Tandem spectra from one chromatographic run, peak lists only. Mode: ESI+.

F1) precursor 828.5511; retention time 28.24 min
| m/z | rel. int. |
|---|---|
| 86.0950 | 10 |
| 146.9790 | 10 |
| 184.0580 | 100 |
| 185.0450 | 19 |
| 186.0310 | 7 |
| 513.2681 | 2 |
| 623.5850 | 6 |
| 645.5490 | 62 |
| 648.6450 | 3 |
| 769.5731 | 20 |
| 770.0040 | 2 |

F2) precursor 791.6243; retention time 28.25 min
| m/z | rel. int. |
|---|---|
| 86.0760 | 7 |
| 184.0280 | 100 |
| 185.0480 | 17 |
| 186.0981 | 16 |
| 187.0710 | 3 |
| 262.2401 | 8 |
| 314.2690 | 4 |
| 315.3380 | 9 |
| 651.6310 | 5 |
| 733.5831 | 5 |
| 775.3730 | 3 |

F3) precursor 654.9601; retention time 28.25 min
| m/z | rel. int. |
|---|---|
| 88.0870 | 11 |
| 197.1500 | 12 |
| 268.0130 | 6 |
| 358.8150 | 14 |
| 385.9280 | 8 |
| 386.7010 | 28 |
| 427.8411 | 11 |
| 429.0390 | 21 |
| 443.6740 | 8 |
| 444.3880 | 6 |
| 470.8401 | 46 |
| 474.7800 | 6 |
| 485.1740 | 7 |
| 485.8040 | 9 |
| 495.1501 | 7 |
| 513.0200 | 47 |
| 516.4720 | 6 |
| 516.8101 | 9 |
| 517.1830 | 7 |
| 527.7360 | 34 |
| 528.1100 | 21 |
| 544.9460 | 9 |
| 553.0801 | 9 |
| 554.9950 | 100 |
| 559.3640 | 7 |
| 586.7681 | 18 |
| 587.2520 | 8 |
| 636.8860 | 8 |

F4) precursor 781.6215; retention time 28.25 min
| m/z | rel. int. |
|---|---|
| 71.0211 | 2 |
| 86.0761 | 19 |
| 146.9340 | 32 |
| 147.9740 | 2 |
| 184.0981 | 100 |
| 185.1490 | 14 |
| 466.1430 | 2 |
| 575.4841 | 3 |
| 576.4951 | 18 |
| 597.5390 | 10 |
| 598.5931 | 80 |
| 640.6121 | 2 |
| 721.5001 | 3 |
| 722.5220 | 46 |

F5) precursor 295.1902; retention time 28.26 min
| m/z | rel. int. |
|---|---|
| 57.0261 | 12 |
| 73.1060 | 20 |
| 83.1140 | 2 |
| 91.0741 | 23 |
| 95.0951 | 2 |
| 149.1660 | 2 |
| 175.0930 | 2 |
| 221.1431 | 4 |
| 225.0130 | 100 |
| 226.9980 | 17 |
| 229.0400 | 2 |
| 249.1280 | 3 |
| 277.1331 | 4 |

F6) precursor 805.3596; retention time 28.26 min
| m/z | rel. int. |
|---|---|
| 81.1090 | 3 |
| 86.0670 | 11 |
| 95.0290 | 5 |
| 146.9581 | 18 |
| 184.0110 | 36 |
| 185.0941 | 4 |
| 203.2231 | 4 |
| 314.2621 | 3 |
| 327.9720 | 3 |
| 328.3521 | 80 |
| 361.2080 | 7 |
| 362.1040 | 7 |
| 444.4660 | 4 |
| 445.3710 | 4 |
| 495.2671 | 4 |
| 496.3170 | 4 |
| 551.3580 | 3 |
| 552.1281 | 3 |
| 600.4850 | 4 |
| 600.8480 | 6 |
| 608.3660 | 6 |
| 621.4530 | 9 |
| 621.7960 | 4 |
| 622.4650 | 100 |
| 622.9960 | 3 |
| 664.5780 | 3 |
| 746.5291 | 41 |
| 788.3840 | 15 |

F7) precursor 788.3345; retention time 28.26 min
| m/z | rel. int. |
|---|---|
| 86.9660 | 100 |
| 87.9741 | 37 |
| 106.1271 | 5 |
| 126.1410 | 24 |
| 185.8890 | 10 |
| 328.3221 | 24 |
| 496.3900 | 3 |
| 504.4611 | 7 |
| 506.4431 | 6 |
| 524.4440 | 15 |
| 532.3970 | 2 |
| 605.6801 | 8 |

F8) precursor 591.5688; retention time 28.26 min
| m/z | rel. int. |
|---|---|
| 66.9451 | 4 |
| 69.0270 | 4 |
| 81.0170 | 3 |
| 83.0480 | 6 |
| 95.0210 | 5 |
| 97.1160 | 7 |
| 102.0780 | 3 |
| 103.1351 | 3 |
| 104.0541 | 6 |
| 109.1431 | 6 |
| 134.9641 | 4 |
| 150.9431 | 4 |
| 225.1911 | 6 |
| 298.8751 | 4 |
| 299.2760 | 74 |
| 300.2220 | 65 |
| 332.3610 | 56 |
| 333.3091 | 75 |
| 336.3511 | 4 |
| 384.6540 | 3 |
| 443.0430 | 4 |
| 468.9250 | 5 |
| 480.9741 | 3 |
| 510.9290 | 4 |
| 556.8160 | 4 |
| 557.2341 | 3 |
| 557.6180 | 100 |
| 574.4710 | 5 |

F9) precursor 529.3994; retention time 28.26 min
| m/z | rel. int. |
|---|---|
| 86.0981 | 7 |
| 103.0201 | 2 |
| 104.0530 | 72 |
| 105.0900 | 21 |
| 108.9510 | 2 |
| 183.9930 | 100 |
| 185.0310 | 26 |
| 284.7701 | 2 |
| 347.2831 | 4 |
| 369.1530 | 6 |
| 453.2321 | 3 |
| 495.5600 | 3 |
| 512.3671 | 24 |
| 513.4711 | 4 |

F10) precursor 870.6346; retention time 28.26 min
| m/z | rel. int. |
|---|---|
| 83.0651 | 9 |
| 85.8720 | 3 |
| 97.1320 | 10 |
| 111.1031 | 6 |
| 125.1291 | 4 |
| 147.0450 | 32 |
| 184.0490 | 26 |
| 203.2041 | 3 |
| 268.2151 | 4 |
| 283.8481 | 3 |
| 365.1490 | 5 |
| 504.2391 | 4 |
| 506.4100 | 8 |
| 518.0730 | 4 |
| 534.4950 | 4 |
| 560.3660 | 4 |
| 627.6630 | 4 |
| 665.2950 | 4 |
| 665.5980 | 7 |
| 687.6201 | 74 |
| 688.1371 | 4 |
| 689.7451 | 5 |
| 785.5970 | 11 |
| 811.6000 | 100 |
| 812.1720 | 5 |
| 812.6830 | 7 |
| 813.0421 | 3 |
| 824.6040 | 4 |

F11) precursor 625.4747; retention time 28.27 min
| m/z | rel. int. |
|---|---|
| 67.0230 | 10 |
| 69.0401 | 5 |
| 70.9860 | 10 |
| 79.0631 | 6 |
| 81.0600 | 16 |
| 85.0490 | 9 |
| 91.0981 | 12 |
| 93.0770 | 8 |
| 95.0781 | 24 |
| 97.0691 | 9 |
| 105.1141 | 7 |
| 109.0790 | 13 |
| 111.1430 | 5 |
| 119.0331 | 12 |
| 121.0941 | 6 |
| 123.0571 | 9 |
| 131.0641 | 5 |
| 133.0960 | 10 |
| 170.9870 | 6 |
| 203.1880 | 15 |
| 224.9900 | 5 |
| 226.1000 | 5 |
| 239.1320 | 8 |
| 341.3221 | 100 |
| 395.3150 | 6 |
| 459.3990 | 5 |
| 515.5040 | 49 |
| 571.4860 | 37 |

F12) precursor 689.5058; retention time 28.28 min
| m/z | rel. int. |
|---|---|
| 86.0230 | 2 |
| 184.0650 | 61 |
| 331.1740 | 4 |
| 387.2470 | 13 |
| 443.3420 | 18 |
| 465.2860 | 12 |
| 499.3221 | 3 |
| 521.4191 | 71 |
| 577.4120 | 100 |
| 633.5090 | 91 |

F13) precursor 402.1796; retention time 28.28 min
| m/z | rel. int. |
|---|---|
| 56.9720 | 3 |
| 90.0920 | 3 |
| 91.1080 | 8 |
| 99.0461 | 100 |
| 100.0330 | 33 |
| 129.0680 | 6 |
| 149.0620 | 14 |
| 149.9050 | 8 |
| 156.9230 | 5 |
| 167.0771 | 7 |
| 168.1210 | 5 |
| 171.1091 | 16 |
| 185.0110 | 9 |
| 221.0491 | 17 |
| 221.9971 | 25 |
| 223.1691 | 4 |
| 224.9920 | 31 |
| 226.0190 | 50 |
| 226.9750 | 7 |
| 239.0370 | 25 |
| 240.0820 | 33 |
| 254.8651 | 6 |
| 268.9140 | 4 |
| 295.0941 | 9 |
| 296.0990 | 33 |
| 299.1320 | 9 |
| 300.0261 | 13 |
| 314.1510 | 14 |

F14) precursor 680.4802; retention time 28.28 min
| m/z | rel. int. |
|---|---|
| 184.1090 | 7 |
| 225.0640 | 8 |
| 226.0930 | 8 |
| 264.2920 | 34 |
| 299.1520 | 6 |
| 385.2951 | 9 |
| 440.2460 | 5 |
| 441.0250 | 5 |
| 495.2721 | 13 |
| 496.1901 | 15 |
| 496.5660 | 11 |
| 497.2400 | 25 |
| 497.5690 | 23 |
| 551.8450 | 5 |
| 552.3720 | 30 |
| 552.6880 | 8 |
| 553.4111 | 100 |
| 575.6140 | 5 |
| 607.9970 | 5 |
| 608.3970 | 19 |
| 609.5190 | 90 |
| 638.0650 | 6 |
| 646.5360 | 5 |
| 647.4220 | 6 |
| 664.5150 | 6 |
| 664.8340 | 6 |
| 665.5380 | 69 |
| 666.1410 | 6 |

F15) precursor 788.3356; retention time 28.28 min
| m/z | rel. int. |
|---|---|
| 183.9441 | 100 |
| 525.4111 | 2 |

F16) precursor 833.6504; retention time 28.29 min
| m/z | rel. int. |
|---|---|
| 86.0040 | 14 |
| 147.0170 | 13 |
| 184.0580 | 58 |
| 185.0280 | 8 |
| 628.5720 | 6 |
| 649.6470 | 6 |
| 650.5870 | 100 |
| 774.5900 | 39 |

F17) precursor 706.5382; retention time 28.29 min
| m/z | rel. int. |
|---|---|
| 69.0801 | 2 |
| 71.0660 | 2 |
| 86.0831 | 3 |
| 184.0190 | 100 |
| 185.0581 | 17 |
| 186.0780 | 6 |
| 565.6291 | 3 |
| 566.5310 | 2 |
| 584.0270 | 2 |

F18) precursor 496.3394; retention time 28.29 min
| m/z | rel. int. |
|---|---|
| 86.0761 | 6 |
| 104.1131 | 64 |
| 184.0280 | 100 |
| 258.1820 | 2 |
| 313.2330 | 4 |
| 327.0551 | 4 |
| 328.0251 | 6 |
| 383.1590 | 8 |
| 384.1740 | 24 |
| 439.2440 | 6 |
| 440.2650 | 48 |
| 478.3420 | 14 |
| 496.3460 | 67 |

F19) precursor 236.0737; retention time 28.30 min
| m/z | rel. int. |
|---|---|
| 55.9360 | 12 |
| 56.9971 | 34 |
| 58.0011 | 12 |
| 59.0200 | 6 |
| 71.0231 | 2 |
| 74.0160 | 7 |
| 77.0521 | 7 |
| 81.0510 | 3 |
| 89.0161 | 4 |
| 95.0320 | 52 |
| 97.0980 | 2 |
| 104.0720 | 14 |
| 104.9650 | 4 |
| 110.0680 | 3 |
| 113.1081 | 3 |
| 133.0710 | 5 |
| 141.0380 | 57 |
| 144.0540 | 3 |
| 159.1250 | 4 |
| 162.0490 | 3 |
| 162.8711 | 3 |
| 171.1040 | 9 |
| 179.0310 | 10 |
| 180.0760 | 30 |
| 192.0650 | 5 |
| 208.1841 | 5 |
| 218.2761 | 6 |
| 219.0211 | 100 |

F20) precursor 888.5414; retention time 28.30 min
| m/z | rel. int. |
|---|---|
| 80.9950 | 4 |
| 82.8700 | 4 |
| 86.0750 | 14 |
| 95.0591 | 13 |
| 109.0781 | 3 |
| 183.9790 | 48 |
| 265.3141 | 5 |
| 267.9831 | 71 |
| 284.0161 | 100 |
| 284.7931 | 4 |
| 285.9530 | 5 |
| 294.0280 | 6 |
| 322.0130 | 15 |
| 341.2881 | 5 |
| 365.1320 | 5 |
| 393.1041 | 4 |
| 475.2720 | 4 |
| 502.3751 | 5 |
| 506.2131 | 9 |
| 531.2790 | 4 |
| 535.3070 | 4 |
| 573.0751 | 7 |
| 590.3200 | 3 |
| 605.6100 | 39 |
| 606.2800 | 6 |
| 628.5710 | 5 |
| 632.4160 | 15 |
| 783.5540 | 4 |

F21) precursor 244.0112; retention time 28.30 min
| m/z | rel. int. |
|---|---|
| 54.9011 | 73 |
| 56.9760 | 5 |
| 57.9600 | 6 |
| 70.9750 | 4 |
| 73.0240 | 23 |
| 81.0380 | 5 |
| 83.0721 | 100 |
| 84.9960 | 5 |
| 95.0911 | 5 |
| 97.0401 | 5 |
| 111.9710 | 8 |
| 114.0320 | 5 |
| 115.8580 | 3 |
| 121.1270 | 3 |
| 129.9070 | 8 |
| 132.0450 | 3 |
| 141.1111 | 4 |
| 141.9540 | 3 |
| 149.0021 | 3 |
| 151.0720 | 3 |
| 155.1401 | 3 |
| 157.8900 | 4 |
| 160.0880 | 7 |
| 162.9850 | 8 |
| 181.0030 | 3 |
| 198.2261 | 7 |
| 215.9680 | 18 |
| 226.1431 | 9 |

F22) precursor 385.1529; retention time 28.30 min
| m/z | rel. int. |
|---|---|
| 73.0331 | 24 |
| 79.0211 | 9 |
| 91.0910 | 31 |
| 93.1240 | 14 |
| 98.9810 | 11 |
| 148.9740 | 25 |
| 167.0400 | 33 |
| 168.9270 | 11 |
| 175.1211 | 11 |
| 213.1940 | 9 |
| 220.9230 | 15 |
| 222.1740 | 14 |
| 223.0951 | 43 |
| 224.8750 | 42 |
| 225.2260 | 25 |
| 226.0090 | 29 |
| 226.9520 | 100 |
| 229.1331 | 14 |
| 239.1800 | 20 |
| 239.9470 | 19 |
| 240.2990 | 15 |
| 241.0850 | 40 |
| 274.8951 | 11 |
| 298.0301 | 12 |
| 298.9470 | 19 |
| 301.0010 | 38 |
| 331.1490 | 72 |
| 359.0090 | 14 |

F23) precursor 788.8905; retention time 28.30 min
| m/z | rel. int. |
|---|---|
| 86.9830 | 21 |
| 99.8730 | 4 |
| 183.1160 | 16 |
| 183.7840 | 100 |
| 185.9570 | 2 |
| 504.4330 | 4 |
| 506.4310 | 4 |
| 524.4611 | 9 |
| 605.6410 | 5 |

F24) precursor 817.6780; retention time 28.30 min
| m/z | rel. int. |
|---|---|
| 104.0791 | 2 |
| 125.0560 | 2 |
| 146.9530 | 12 |
| 184.0491 | 100 |
| 185.1181 | 21 |
| 186.0501 | 3 |
| 307.1981 | 3 |
| 614.6340 | 2 |
| 635.7300 | 4 |
| 636.5970 | 21 |
| 759.5130 | 3 |
| 760.5600 | 32 |

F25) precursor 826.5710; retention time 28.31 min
| m/z | rel. int. |
|---|---|
| 86.0900 | 8 |
| 124.9510 | 2 |
| 146.9720 | 2 |
| 184.0280 | 100 |
| 185.1010 | 19 |
| 186.1130 | 7 |
| 645.5230 | 13 |
| 769.5400 | 7 |

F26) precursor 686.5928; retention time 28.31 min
| m/z | rel. int. |
|---|---|
| 67.0490 | 8 |
| 69.0580 | 8 |
| 81.0261 | 15 |
| 83.1080 | 6 |
| 93.0180 | 7 |
| 95.0721 | 17 |
| 105.0500 | 5 |
| 109.1430 | 10 |
| 119.0431 | 5 |
| 121.0090 | 8 |
| 123.0511 | 5 |
| 131.0150 | 8 |
| 133.0990 | 8 |
| 135.0590 | 9 |
| 145.0750 | 6 |
| 149.0320 | 6 |
| 158.9461 | 5 |
| 171.1160 | 5 |
| 187.1320 | 4 |
| 201.2010 | 8 |
| 215.1570 | 6 |
| 265.1390 | 9 |
| 295.3510 | 9 |
| 313.2721 | 22 |
| 339.3550 | 100 |
| 387.3120 | 48 |
| 571.5831 | 26 |
| 651.5710 | 14 |

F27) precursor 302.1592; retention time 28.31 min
| m/z | rel. int. |
|---|---|
| 55.0131 | 8 |
| 57.0070 | 8 |
| 66.9901 | 3 |
| 71.0650 | 5 |
| 81.0370 | 4 |
| 83.0431 | 3 |
| 85.0400 | 3 |
| 86.0461 | 2 |
| 93.0860 | 6 |
| 95.0970 | 4 |
| 99.0280 | 100 |
| 102.0840 | 10 |
| 105.0410 | 3 |
| 107.0091 | 3 |
| 109.0680 | 3 |
| 125.1011 | 2 |
| 137.0750 | 3 |
| 141.1501 | 9 |
| 162.9631 | 8 |
| 213.0810 | 20 |
| 242.0601 | 3 |
| 284.2601 | 2 |
| 284.9961 | 3 |

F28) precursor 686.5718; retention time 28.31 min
| m/z | rel. int. |
|---|---|
| 83.0931 | 19 |
| 85.0701 | 20 |
| 89.1091 | 33 |
| 95.0420 | 24 |
| 97.0150 | 18 |
| 133.0210 | 29 |
| 183.9981 | 57 |
| 203.1451 | 23 |
| 214.9201 | 23 |
| 227.2450 | 18 |
| 229.2780 | 22 |
| 231.0870 | 28 |
| 314.2641 | 29 |
| 315.3360 | 17 |
| 339.1170 | 58 |
| 340.3381 | 73 |
| 341.1400 | 40 |
| 355.8710 | 18 |
| 361.0630 | 30 |
| 387.2381 | 30 |
| 388.3650 | 50 |
| 397.3611 | 40 |
| 404.2710 | 17 |
| 483.3831 | 41 |
| 552.0050 | 17 |
| 573.5760 | 30 |
| 653.4341 | 100 |
| 670.4150 | 20 |

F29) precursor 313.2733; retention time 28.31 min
| m/z | rel. int. |
|---|---|
| 54.9231 | 66 |
| 56.9560 | 12 |
| 57.9860 | 3 |
| 68.9890 | 4 |
| 71.0130 | 2 |
| 79.0970 | 5 |
| 81.0490 | 38 |
| 82.9910 | 2 |
| 85.0881 | 5 |
| 86.0630 | 2 |
| 91.0281 | 100 |
| 91.9461 | 62 |
| 95.1220 | 4 |
| 97.1131 | 4 |
| 99.0760 | 9 |
| 109.1471 | 2 |
| 111.1190 | 3 |
| 149.0500 | 42 |
| 150.0011 | 32 |
| 153.0700 | 3 |
| 225.0961 | 77 |
| 225.8031 | 3 |
| 226.2081 | 2 |

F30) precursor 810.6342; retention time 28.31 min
| m/z | rel. int. |
|---|---|
| 125.0780 | 2 |
| 147.0551 | 9 |
| 184.1860 | 100 |
| 185.0800 | 12 |
| 606.6260 | 7 |
| 628.5970 | 15 |
| 752.6090 | 8 |

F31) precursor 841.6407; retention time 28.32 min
| m/z | rel. int. |
|---|---|
| 86.1111 | 9 |
| 184.0361 | 100 |
| 185.0390 | 23 |
| 186.0640 | 16 |
| 448.3710 | 4 |
| 631.5890 | 2 |
| 658.5961 | 10 |
| 782.8670 | 3 |

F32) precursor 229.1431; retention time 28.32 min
| m/z | rel. int. |
|---|---|
| 54.9401 | 13 |
| 55.8910 | 3 |
| 56.9660 | 7 |
| 66.9950 | 5 |
| 68.9931 | 17 |
| 70.9420 | 3 |
| 73.0200 | 5 |
| 83.0860 | 7 |
| 85.0061 | 2 |
| 93.0680 | 2 |
| 95.0621 | 8 |
| 97.1260 | 5 |
| 100.0660 | 100 |
| 100.9071 | 7 |
| 105.0690 | 6 |
| 108.0100 | 10 |
| 109.1420 | 4 |
| 114.1530 | 11 |
| 115.0930 | 6 |
| 122.9820 | 3 |
| 129.1711 | 2 |
| 142.0940 | 4 |
| 144.9891 | 2 |
| 150.8830 | 7 |
| 159.1340 | 3 |
| 173.1000 | 2 |
| 186.9950 | 2 |
| 211.0651 | 4 |

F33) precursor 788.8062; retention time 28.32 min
| m/z | rel. int. |
|---|---|
| 99.1340 | 2 |
| 99.9110 | 5 |
| 125.9890 | 5 |
| 183.8940 | 100 |
| 186.0250 | 3 |
| 504.4110 | 5 |
| 506.4170 | 5 |
| 524.4320 | 12 |
| 605.6561 | 5 |

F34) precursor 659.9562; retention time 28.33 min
| m/z | rel. int. |
|---|---|
| 123.1300 | 16 |
| 131.0560 | 13 |
| 152.0460 | 14 |
| 268.2910 | 16 |
| 327.9620 | 13 |
| 381.6610 | 37 |
| 396.4580 | 16 |
| 396.8291 | 23 |
| 398.0700 | 19 |
| 425.0860 | 20 |
| 425.6520 | 15 |
| 427.8160 | 18 |
| 438.9250 | 22 |
| 451.9240 | 53 |
| 466.6561 | 46 |
| 470.5110 | 13 |
| 480.9880 | 13 |
| 493.8780 | 83 |
| 494.3090 | 19 |
| 508.7960 | 96 |
| 509.1460 | 28 |
| 512.4410 | 14 |
| 522.8060 | 14 |
| 526.8790 | 15 |
| 535.8041 | 100 |
| 536.2151 | 66 |
| 617.9410 | 88 |
| 618.5520 | 14 |

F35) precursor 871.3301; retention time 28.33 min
| m/z | rel. int. |
|---|---|
| 86.0691 | 4 |
| 103.9741 | 3 |
| 145.1740 | 2 |
| 159.9891 | 3 |
| 184.1410 | 6 |
| 267.9271 | 2 |
| 314.3700 | 100 |
| 315.1800 | 2 |
| 471.2790 | 3 |
| 495.0300 | 23 |
| 500.9931 | 2 |
| 507.2710 | 6 |
| 520.9771 | 6 |
| 532.6060 | 3 |
| 540.9800 | 4 |
| 607.4440 | 3 |
| 688.6580 | 5 |
| 689.0411 | 2 |
| 794.4241 | 3 |
| 812.6901 | 4 |
| 834.1650 | 4 |
| 854.3401 | 11 |

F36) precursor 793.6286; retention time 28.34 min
| m/z | rel. int. |
|---|---|
| 86.1050 | 7 |
| 124.9220 | 3 |
| 146.8831 | 2 |
| 184.0941 | 100 |
| 185.0901 | 22 |
| 186.0860 | 20 |
| 187.0640 | 6 |
| 262.2620 | 2 |
| 610.6450 | 3 |
| 652.5810 | 5 |
| 734.5261 | 3 |

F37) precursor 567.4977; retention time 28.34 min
| m/z | rel. int. |
|---|---|
| 67.0460 | 13 |
| 71.0660 | 18 |
| 81.1150 | 12 |
| 82.9231 | 20 |
| 85.0730 | 17 |
| 97.1040 | 16 |
| 109.0260 | 11 |
| 111.0961 | 17 |
| 135.1260 | 11 |
| 219.1491 | 15 |
| 237.1511 | 19 |
| 239.2551 | 15 |
| 257.1001 | 16 |
| 265.3051 | 15 |
| 285.2811 | 39 |
| 311.1750 | 71 |
| 311.8441 | 14 |
| 313.2451 | 100 |
| 339.2151 | 22 |
| 341.3841 | 20 |
| 376.1260 | 11 |
| 500.8990 | 21 |
| 511.3021 | 22 |
| 531.1660 | 12 |
| 532.2460 | 12 |
| 532.6921 | 14 |
| 549.2640 | 16 |
| 549.5790 | 85 |

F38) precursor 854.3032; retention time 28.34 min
| m/z | rel. int. |
|---|---|
| 94.9760 | 2 |
| 145.0370 | 2 |
| 184.0280 | 9 |
| 195.0771 | 3 |
| 314.2900 | 67 |
| 315.3361 | 100 |
| 494.9940 | 22 |
| 495.9250 | 8 |

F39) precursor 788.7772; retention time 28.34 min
| m/z | rel. int. |
|---|---|
| 87.0370 | 80 |
| 91.0230 | 4 |
| 96.1290 | 4 |
| 97.1080 | 13 |
| 97.8990 | 7 |
| 98.8700 | 16 |
| 99.8820 | 23 |
| 106.0950 | 4 |
| 126.0020 | 33 |
| 182.7820 | 38 |
| 185.9270 | 27 |
| 341.1180 | 3 |
| 445.2890 | 6 |
| 447.2420 | 4 |
| 478.3920 | 3 |
| 496.3971 | 8 |
| 504.4190 | 46 |
| 506.4540 | 38 |
| 522.4031 | 13 |
| 524.4220 | 100 |
| 532.4590 | 4 |
| 605.5980 | 47 |

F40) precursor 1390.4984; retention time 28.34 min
| m/z | rel. int. |
|---|---|
| 462.5150 | 28 |
| 490.5641 | 26 |
| 502.5830 | 19 |
| 504.7810 | 27 |
| 532.7770 | 25 |
| 574.9140 | 35 |
| 577.0580 | 34 |
| 587.7250 | 21 |
| 589.9310 | 76 |
| 591.6160 | 21 |
| 604.0391 | 21 |
| 605.5710 | 76 |
| 607.7660 | 25 |
| 616.9620 | 100 |
| 648.7360 | 26 |
| 649.0760 | 50 |
| 664.9011 | 39 |
| 675.6450 | 17 |
| 675.9710 | 60 |
| 677.6090 | 32 |
| 678.0550 | 24 |
| 698.5280 | 17 |
| 698.8710 | 64 |
| 705.1120 | 22 |
| 726.5480 | 21 |
| 726.8790 | 42 |
| 785.8820 | 52 |
| 827.2390 | 19 |

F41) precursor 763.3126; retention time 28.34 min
| m/z | rel. int. |
|---|---|
| 184.0030 | 100 |
| 185.0380 | 63 |

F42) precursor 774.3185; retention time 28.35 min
| m/z | rel. int. |
|---|---|
| 86.0540 | 7 |
| 104.0790 | 2 |
| 125.0290 | 2 |
| 146.9021 | 13 |
| 184.0101 | 100 |
| 185.0820 | 11 |
| 186.0610 | 6 |
| 294.2831 | 2 |
| 314.3120 | 4 |
| 315.3040 | 14 |
| 316.3531 | 18 |
| 385.2600 | 19 |
| 392.2990 | 6 |
| 426.8500 | 4 |
| 510.9640 | 4 |
| 571.5380 | 8 |
| 578.9190 | 4 |
| 592.4390 | 4 |
| 593.6130 | 14 |
| 635.6380 | 3 |
| 652.5961 | 3 |
| 717.5690 | 11 |

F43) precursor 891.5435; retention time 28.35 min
| m/z | rel. int. |
|---|---|
| 86.0981 | 25 |
| 104.0650 | 9 |
| 184.0850 | 100 |
| 185.0770 | 7 |
| 241.9350 | 15 |
| 242.9520 | 6 |
| 260.1021 | 4 |
| 281.8711 | 7 |
| 285.9990 | 11 |
| 287.0090 | 20 |
| 292.8100 | 3 |
| 314.1730 | 7 |
| 315.1970 | 6 |
| 478.2290 | 4 |
| 504.2950 | 45 |
| 505.2991 | 12 |
| 506.2730 | 16 |
| 506.6100 | 6 |
| 507.4450 | 4 |
| 525.2460 | 8 |
| 533.1541 | 6 |
| 580.4091 | 5 |
| 581.2610 | 11 |
| 605.5130 | 5 |
| 606.7120 | 10 |
| 635.3610 | 10 |
| 786.4720 | 7 |
| 845.6130 | 14 |

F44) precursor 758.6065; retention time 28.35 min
| m/z | rel. int. |
|---|---|
| 183.9770 | 100 |
| 496.3740 | 3 |
| 758.6160 | 15 |

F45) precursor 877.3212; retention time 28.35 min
| m/z | rel. int. |
|---|---|
| 86.0400 | 3 |
| 146.9711 | 3 |
| 183.9881 | 12 |
| 315.2730 | 27 |
| 605.5740 | 2 |
| 627.4950 | 5 |
| 751.5510 | 2 |
| 810.5660 | 6 |
| 810.9010 | 4 |
| 861.3480 | 100 |
| 861.9410 | 3 |

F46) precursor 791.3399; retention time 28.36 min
| m/z | rel. int. |
|---|---|
| 184.0891 | 100 |
| 185.0791 | 24 |
| 186.0450 | 25 |
| 187.0441 | 5 |
| 314.3740 | 5 |
| 315.3370 | 7 |
| 651.6240 | 5 |
| 733.4771 | 2 |
| 775.3520 | 3 |

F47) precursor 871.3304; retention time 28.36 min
| m/z | rel. int. |
|---|---|
| 86.0451 | 9 |
| 125.0501 | 3 |
| 183.9740 | 100 |
| 268.0121 | 8 |
| 285.8800 | 2 |
| 312.3130 | 3 |
| 314.2640 | 19 |
| 315.2190 | 13 |
| 494.9330 | 4 |
| 504.4001 | 5 |
| 556.1520 | 3 |
| 560.3010 | 2 |
| 588.2780 | 2 |
| 689.3580 | 3 |
| 813.5960 | 3 |
| 826.6950 | 4 |
| 855.3420 | 10 |

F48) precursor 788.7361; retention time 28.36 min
| m/z | rel. int. |
|---|---|
| 98.0080 | 2 |
| 104.8710 | 3 |
| 183.8290 | 100 |
| 185.9550 | 4 |
| 504.4680 | 5 |
| 506.4330 | 5 |
| 524.4450 | 11 |
| 605.6460 | 5 |

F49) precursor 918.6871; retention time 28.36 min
| m/z | rel. int. |
|---|---|
| 85.9680 | 4 |
| 101.0090 | 2 |
| 104.0960 | 2 |
| 123.0091 | 2 |
| 162.9900 | 3 |
| 184.1520 | 10 |
| 186.0221 | 2 |
| 224.2210 | 9 |
| 236.2701 | 100 |
| 254.1700 | 7 |
| 264.2271 | 54 |
| 264.7851 | 4 |
| 282.7211 | 2 |
| 305.9840 | 2 |
| 340.3400 | 3 |
| 446.0790 | 3 |
| 518.4670 | 2 |
| 524.9530 | 4 |
| 546.6850 | 8 |
| 556.8820 | 2 |
| 558.5220 | 15 |
| 576.4670 | 22 |
| 576.7720 | 22 |
| 613.0120 | 2 |
| 634.5360 | 2 |
| 738.8350 | 3 |
| 777.6360 | 2 |
| 900.6430 | 9 |

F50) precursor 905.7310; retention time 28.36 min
| m/z | rel. int. |
|---|---|
| 86.0660 | 29 |
| 104.0970 | 14 |
| 107.1260 | 16 |
| 184.0950 | 100 |
| 203.1340 | 14 |
| 268.0580 | 15 |
| 269.0441 | 15 |
| 287.0620 | 13 |
| 301.0500 | 13 |
| 303.9001 | 33 |
| 441.0441 | 18 |
| 448.9690 | 16 |
| 469.1951 | 16 |
| 472.9911 | 23 |
| 502.1801 | 20 |
| 506.4051 | 25 |
| 526.3280 | 12 |
| 535.3110 | 15 |
| 626.2060 | 16 |
| 628.4191 | 81 |
| 632.5450 | 31 |
| 641.7250 | 15 |
| 654.6300 | 17 |
| 659.2260 | 15 |
| 659.5700 | 23 |
| 690.2911 | 16 |
| 723.5980 | 12 |
| 859.6860 | 13 |

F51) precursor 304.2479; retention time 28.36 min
| m/z | rel. int. |
|---|---|
| 54.9710 | 6 |
| 56.9430 | 4 |
| 69.0681 | 56 |
| 81.1111 | 7 |
| 90.9190 | 2 |
| 95.0161 | 2 |
| 99.1131 | 8 |
| 100.0540 | 5 |
| 102.1120 | 3 |
| 111.0510 | 100 |
| 113.0670 | 17 |
| 133.1620 | 2 |
| 143.1280 | 3 |
| 159.0210 | 3 |
| 159.8270 | 4 |
| 173.1030 | 3 |
| 186.1800 | 3 |
| 199.1970 | 7 |
| 209.0851 | 4 |
| 215.0580 | 6 |
| 250.9831 | 2 |
| 269.0580 | 3 |
| 286.3090 | 2 |
| 287.2941 | 3 |

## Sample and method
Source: Homo sapiens
Mass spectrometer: Orbitrap Eclipse
Study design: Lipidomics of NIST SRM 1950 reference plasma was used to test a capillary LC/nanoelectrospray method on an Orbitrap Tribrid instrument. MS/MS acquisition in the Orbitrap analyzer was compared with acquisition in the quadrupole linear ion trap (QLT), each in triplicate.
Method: MS/MS in quadrupole linear ion trap
Material: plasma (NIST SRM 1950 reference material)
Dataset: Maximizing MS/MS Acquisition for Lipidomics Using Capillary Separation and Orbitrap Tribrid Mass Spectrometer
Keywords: lipidomics, nanoLC, tribrid instrument
